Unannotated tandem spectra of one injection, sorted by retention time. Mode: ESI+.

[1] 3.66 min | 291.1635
peak 220.9352 / 33
peak 243.1858 / 61
peak 248.1079 / 83
peak 271.1846 / 249
peak 272.1907 / 25
peak 289.1936 / 250
peak 291.1629 / 999

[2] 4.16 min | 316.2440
peak 119.0607 / 999
peak 125.9875 / 602
peak 143.9970 / 472
peak 152.9477 / 159
peak 162.0102 / 263
peak 170.9592 / 162
peak 220.9384 / 286
peak 247.1806 / 178
peak 265.1725 / 225
peak 288.9260 / 231

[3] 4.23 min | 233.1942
peak 147.1130 / 12
peak 161.0987 / 29
peak 175.1140 / 10
peak 187.1161 / 9
peak 201.1316 / 28
peak 202.1343 / 16
peak 203.1509 / 12
peak 217.1609 / 362
peak 218.1642 / 68
peak 233.1935 / 999

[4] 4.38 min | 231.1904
peak 119.0591 / 9
peak 132.0687 / 104
peak 133.0725 / 12
peak 145.0771 / 29
peak 146.0842 / 10
peak 231.1876 / 999

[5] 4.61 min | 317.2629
peak 299.2491 / 152
peak 317.2595 / 999

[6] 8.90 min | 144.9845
peak 103.9539 / 133
peak 121.9661 / 999
peak 123.9650 / 513
peak 131.9621 / 202
peak 133.9598 / 46
peak 144.9814 / 58

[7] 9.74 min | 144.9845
peak 103.9533 / 107
peak 105.9540 / 75
peak 121.9662 / 999
peak 123.9646 / 358
peak 131.9620 / 152
peak 133.9617 / 40
peak 144.9855 / 69
